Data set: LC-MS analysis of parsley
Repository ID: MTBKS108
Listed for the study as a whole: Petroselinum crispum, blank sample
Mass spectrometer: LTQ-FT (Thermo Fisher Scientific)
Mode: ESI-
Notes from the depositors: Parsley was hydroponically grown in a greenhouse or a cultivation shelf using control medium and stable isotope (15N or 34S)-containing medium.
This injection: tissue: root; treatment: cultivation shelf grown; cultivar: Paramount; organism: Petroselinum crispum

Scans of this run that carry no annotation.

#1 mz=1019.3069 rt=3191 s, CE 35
# ProductMz  Int. [%]
436.2831  37
441.2805  8
486.8649  55
499.4228  8
581.4060  29
583.2263  30
628.3079  15
653.4211  13
658.5906  16
683.5417  11
684.4602  25
686.4705  68
711.5173  16
732.5173  16
797.4446  42
833.5447  27
855.5428  17
857.1075  9
876.2963  20
888.9098  46
947.0486  94
957.3928  8
974.4343  9
975.8394  45
985.4399  14
989.1626  77
1001.3822  100

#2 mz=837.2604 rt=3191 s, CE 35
# ProductMz  Int. [%]
311.1781  71
463.2114  22
495.1945  8
511.3351  16
525.3145  100
625.1744  9
639.2370  20
655.2266  4
669.2609  9
687.2695  19
807.3212  96

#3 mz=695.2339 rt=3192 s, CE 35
# ProductMz  Int. [%]
254.0424  4
272.1460  4
327.1991  7
337.1309  100
339.2507  6
548.3032  10
565.2875  4
676.3128  10
677.3864  13

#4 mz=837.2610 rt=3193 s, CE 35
# ProductMz  Int. [%]
311.0665  59
463.2035  22
495.2673  8
511.3785  20
525.3394  100
625.3412  10
639.3590  13
669.1591  8
687.2396  15
807.2758  83

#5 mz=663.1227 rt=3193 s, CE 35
# ProductMz  Int. [%]
577.2597  34
619.2011  100

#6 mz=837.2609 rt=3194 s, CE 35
# ProductMz  Int. [%]
311.1332  62
463.2366  22
495.3311  9
511.2698  20
525.3390  100
625.3181  4
639.2930  17
669.3359  8
687.2347  17
807.2783  88
819.3004  4

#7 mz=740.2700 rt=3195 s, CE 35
# ProductMz  Int. [%]
254.0013  8
272.2314  12
288.1808  9
306.0392  73
315.1779  7
383.1478  5
390.2697  4
396.1576  5
424.2561  11
468.1905  88
486.2737  7
545.2377  14
546.2484  10
560.3580  11
563.1187  5
564.3407  9
586.2348  5
604.2048  25
618.2390  6
619.3325  4
622.2985  100
640.3674  20
660.4121  9
678.3451  4
695.1935  4
696.3563  6
704.4129  11
721.6555  10
722.3140  37

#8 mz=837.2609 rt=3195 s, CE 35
# ProductMz  Int. [%]
311.1310  66
312.1320  7
463.1772  26
495.1894  8
511.2657  21
512.3809  4
525.2740  100
526.2637  24
625.3897  8
639.2908  15
640.3111  5
655.3438  5
669.3230  6
687.3329  16
688.3013  6
807.2794  91
808.3257  32

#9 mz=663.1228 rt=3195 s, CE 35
# ProductMz  Int. [%]
577.1837  36
619.1967  100

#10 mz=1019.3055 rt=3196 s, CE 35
# ProductMz  Int. [%]
526.2441  12
637.4169  10
638.4417  8
665.3500  9
788.6116  18
833.5267  4
852.4259  11
861.0503  13
875.2358  100
891.3064  8
899.2670  12
900.1356  8
914.5864  10
924.1895  6
942.4050  87
943.5138  12
960.1680  8
975.7234  10
976.4746  46
991.9692  6
1001.6901  13

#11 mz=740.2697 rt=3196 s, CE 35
# ProductMz  Int. [%]
254.0990  7
272.1893  7
288.1178  7
306.1850  59
315.2694  7
406.2057  5
424.2882  11
450.1329  8
468.1189  79
486.1771  11
545.2510  8
546.2515  5
560.4638  7
564.2722  9
578.5259  4
586.1951  7
594.1879  5
604.2775  24
619.2364  5
622.3497  100
640.4307  13
660.2919  4
678.3785  4
695.8365  4
704.2675  9
721.8513  10
722.4732  28

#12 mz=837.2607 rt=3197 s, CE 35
# ProductMz  Int. [%]
311.0896  69
312.0979  7
463.2638  23
464.3243  6
495.2000  7
496.3300  5
511.2745  21
512.3181  6
525.2856  100
526.3113  29
625.4413  10
639.2971  15
640.2472  6
655.3043  6
669.3016  9
670.3599  6
687.2692  15
688.2705  7
807.2679  94
808.3549  42

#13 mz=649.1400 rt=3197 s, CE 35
# ProductMz  Int. [%]
269.1987  11
282.7169  6
313.1000  30
317.2347  6
375.2893  6
399.4466  12
417.3887  9
418.2430  10
419.0168  5
439.2385  26
457.3359  9
458.8069  7
473.4102  46
480.7883  9
487.4630  11
491.8010  8
525.6569  5
526.4617  5
528.2354  6
588.4015  11
589.1133  10
599.2409  5
600.2842  4
603.2853  15
604.3625  15
605.4286  100
607.2396  7
616.5782  7
630.4839  12
631.4806  21

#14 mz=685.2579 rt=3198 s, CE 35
# ProductMz  Int. [%]
272.2010  8
523.5547  25
564.3024  100
623.3692  4
667.2604  36

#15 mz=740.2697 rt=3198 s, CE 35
# ProductMz  Int. [%]
254.0690  5
255.0789  4
272.2156  9
287.9972  10
304.1749  4
306.0942  49
307.2323  22
425.2157  5
450.2585  4
468.1838  36
469.2274  48
486.4017  7
487.2113  6
545.3442  12
547.2565  7
560.4178  4
561.2830  6
565.2912  12
579.5785  5
586.5665  7
587.2914  10
594.4102  6
604.6359  18
605.3849  12
620.3422  7
622.2791  31
623.4102  100
640.3248  9
641.4249  14
679.1330  8
681.4387  8
696.8386  13
697.6354  6
722.3321  7
723.3365  34

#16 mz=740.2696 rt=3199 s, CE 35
# ProductMz  Int. [%]
254.0823  6
272.2375  7
288.0593  9
306.1909  64
315.2008  8
396.1546  5
406.1210  4
424.1876  12
450.2351  5
468.1523  66
486.2535  10
560.3954  6
564.3431  6
586.2305  12
604.3190  25
618.2717  5
622.2524  100
640.2713  14
704.3395  9
722.2117  28

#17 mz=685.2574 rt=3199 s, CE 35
# ProductMz  Int. [%]
272.2344  6
523.4092  21
564.3068  100
667.2684  36

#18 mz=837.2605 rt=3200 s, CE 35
# ProductMz  Int. [%]
311.1306  59
312.1185  10
463.2698  22
464.2646  6
495.2661  6
511.2223  17
512.1672  4
525.3066  100
526.2715  24
625.3597  5
639.2652  12
655.3090  5
669.2883  8
687.2601  14
688.3630  4
807.2382  90
808.3314  28

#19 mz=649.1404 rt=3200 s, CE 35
# ProductMz  Int. [%]
313.2438  11
375.2251  5
417.3645  5
418.2496  7
457.4769  6
473.3901  41
476.1720  7
561.5119  4
563.1922  5
588.7650  12
589.5319  12
595.0013  7
605.2752  100
606.3615  5
627.2476  8
631.1769  14

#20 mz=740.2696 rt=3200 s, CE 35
# ProductMz  Int. [%]
254.1750  11
272.1505  8
287.9790  7
304.1852  9
306.1343  76
307.1382  24
415.1429  12
424.2282  15
425.2658  8
451.3079  7
467.4370  7
468.1649  49
469.2128  33
486.3350  7
487.1146  9
545.0411  9
547.2502  6
561.5446  7
564.3123  6
565.2861  33
579.4748  8
586.0926  8
587.3032  7
604.2322  6
605.1520  19
620.3141  16
622.3193  54
623.2892  100
640.1841  14
641.3394  12
661.4053  6
679.4441  14
697.3796  19
705.3771  9
722.4013  26
723.4217  54

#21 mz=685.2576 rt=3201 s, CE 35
# ProductMz  Int. [%]
272.1792  7
477.4238  4
523.5432  35
564.3174  100
623.2433  4
667.2950  43

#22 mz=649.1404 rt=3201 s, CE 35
# ProductMz  Int. [%]
262.9062  6
277.1180  4
306.2982  5
313.1548  21
337.2702  8
416.0828  4
417.3066  9
439.1649  11
455.3755  7
473.4598  58
480.3020  6
481.3487  13
487.0895  5
488.4534  5
529.3594  7
544.0936  8
545.1498  5
553.2371  5
576.3580  5
586.6760  10
589.0791  18
603.4553  12
605.2379  100
607.2846  9
614.0087  7
616.4587  6
627.5667  20
631.3168  33
633.6968  8

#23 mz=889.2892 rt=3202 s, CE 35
# ProductMz  Int. [%]
306.0304  11
309.2232  4
325.1871  5
327.1307  11
337.2218  16
339.2715  18
357.1950  4
369.1356  7
377.2429  5
397.3368  4
501.2661  17
513.1845  12
531.3342  37
582.1828  5
693.3582  13
695.3141  88
735.3354  7
747.1650  5
859.3489  100
871.3320  69

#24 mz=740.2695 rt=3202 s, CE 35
# ProductMz  Int. [%]
272.2440  10
273.1802  7
306.1461  50
307.1834  21
315.1652  5
316.3629  7
415.2537  9
424.3163  5
425.1838  5
450.2320  4
468.2088  39
469.2554  37
545.2231  9
547.2233  10
560.9905  5
563.1755  4
564.2868  9
565.3893  33
579.4839  6
586.2185  6
587.1228  9
594.5799  4
605.3293  20
620.1266  9
622.3716  29
623.3246  100
641.4494  20
661.4000  8
681.3339  6
697.1255  11
704.8895  8
705.5178  13
711.3315  6
722.7872  18
723.4500  42

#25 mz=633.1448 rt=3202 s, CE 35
# ProductMz  Int. [%]
179.0110  5
313.0767  6
325.3099  9
410.3797  7
415.3095  6
417.4030  7
427.1633  12
459.3669  7
470.2580  8
471.1460  16
541.8745  4
561.3860  63
569.5030  6
570.4498  10
571.2104  5
572.6143  13
573.3262  11
574.2215  6
587.0446  8
589.1707  100
590.9393  15
614.3140  14
614.9537  31
615.6353  10

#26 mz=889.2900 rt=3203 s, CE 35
# ProductMz  Int. [%]
304.1095  4
306.1552  4
309.1480  7
325.1717  5
327.2349  11
337.0501  22
339.2268  12
357.1917  8
369.2955  7
397.2623  4
441.1504  6
501.2516  20
513.2911  16
531.3464  35
693.2289  13
695.3607  92
735.2554  10
859.3018  100
871.3494  78

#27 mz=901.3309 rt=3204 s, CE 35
# ProductMz  Int. [%]
254.0958  5
272.1141  13
304.0857  7
306.1164  24
321.2911  8
323.3274  11
594.2106  22
596.2239  26
610.2526  8
628.3373  100
740.1581  5
772.2838  69
837.2707  17
869.4468  33
883.2693  53

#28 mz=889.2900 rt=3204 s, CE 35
# ProductMz  Int. [%]
306.1389  10
309.2202  7
324.1285  5
325.2043  5
327.3114  14
337.1869  17
339.1836  15
369.1168  6
377.1782  6
387.1662  4
441.0800  4
501.1808  15
513.2040  11
531.2073  44
532.2353  10
582.1523  5
693.2881  9
695.2502  95
696.3682  29
735.3181  8
859.3033  100
860.3737  42
871.2942  68
872.3018  25

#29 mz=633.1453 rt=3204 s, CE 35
# ProductMz  Int. [%]
252.1686  10
301.2995  6
305.1149  4
313.0077  5
324.1260  5
377.3027  5
399.3073  15
417.8762  13
455.2833  12
456.2072  14
457.4004  22
468.9744  10
470.2518  6
471.0432  17
481.1785  9
513.3198  7
524.2918  4
535.3122  7
541.7908  14
545.3748  12
557.3198  5
561.3065  50
569.5635  11
573.2991  19
583.8101  7
588.3229  26
589.4106  100
610.7437  12
614.7659  10
615.5447  15

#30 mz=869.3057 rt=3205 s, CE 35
# ProductMz  Int. [%]
254.0439  7
272.1785  20
289.1713  5
304.2029  6
306.0774  28
307.0735  5
562.1428  43
564.2562  11
578.2078  8
596.2362  53
722.2689  5
739.5375  5
740.3774  30
807.3574  6
824.4537  23
825.3653  100
850.7137  14
851.4106  26

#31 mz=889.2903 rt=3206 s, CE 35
# ProductMz  Int. [%]
306.2432  7
309.1804  5
324.1238  6
327.1682  7
337.1483  18
339.1234  12
355.4307  5
357.2323  4
369.2386  5
397.1242  4
441.1867  7
501.2996  14
513.3326  13
531.2441  35
582.3366  4
693.3034  9
695.3856  90
735.4221  9
747.3526  6
859.2952  100
870.6544  4
871.3376  49

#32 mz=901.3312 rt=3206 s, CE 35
# ProductMz  Int. [%]
272.2190  13
304.1917  8
306.0091  30
321.2930  11
323.2956  16
355.2903  6
564.2693  4
594.2812  28
596.2344  36
610.3442  12
628.2927  100
754.3030  5
772.3828  76
837.8415  6
865.3557  5
869.3936  26
883.3348  65

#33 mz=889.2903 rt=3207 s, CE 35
# ProductMz  Int. [%]
306.2041  8
309.0421  5
325.2396  5
327.2113  9
337.1044  18
338.1412  4
339.2547  15
357.2141  6
369.2225  4
377.2545  5
397.2159  5
441.1894  5
501.2720  19
502.3294  5
513.1306  13
514.2316  4
531.2192  40
532.2688  9
582.3692  4
693.2715  8
695.2325  87
696.3631  35
735.2544  8
747.2686  4
859.2775  100
860.3730  45
871.2800  68
872.3238  20

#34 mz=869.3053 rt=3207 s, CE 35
# ProductMz  Int. [%]
253.9499  4
272.1086  14
306.1581  22
308.1233  5
562.2526  40
564.4164  6
596.2996  42
739.7560  10
740.4443  24
824.4708  16
825.4483  100
850.6196  7
851.3629  12

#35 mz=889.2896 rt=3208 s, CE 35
# ProductMz  Int. [%]
306.1980  9
325.2676  7
327.1743  8
337.2151  14
338.1746  4
339.3132  19
355.1432  5
369.2569  6
377.2389  4
387.1897  5
397.2671  4
441.1753  4
501.3112  18
502.2585  4
513.2405  9
531.2746  38
532.1697  8
693.2690  5
695.3076  100
696.3215  28
735.3187  8
859.3239  91
860.3771  46
871.2573  62
872.3779  32

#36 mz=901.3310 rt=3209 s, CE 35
# ProductMz  Int. [%]
254.1256  5
272.1678  11
304.0362  8
306.1655  24
321.2537  11
323.2465  11
355.1703  4
476.1733  6
564.3763  5
594.2320  12
596.2841  28
610.3484  7
628.3596  100
740.4837  6
771.7692  4
772.3958  53
869.3420  11
882.8358  11
883.4873  31

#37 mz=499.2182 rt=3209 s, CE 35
# ProductMz  Int. [%]
203.1087  6
204.1150  7
455.3729  100

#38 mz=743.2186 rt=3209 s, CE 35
# ProductMz  Int. [%]
269.0367  6
545.2288  100
563.2397  16
699.3674  54

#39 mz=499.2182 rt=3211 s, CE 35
# ProductMz  Int. [%]
455.4029  100

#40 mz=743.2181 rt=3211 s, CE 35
# ProductMz  Int. [%]
269.1426  5
545.3118  100
563.2665  14
699.2590  51
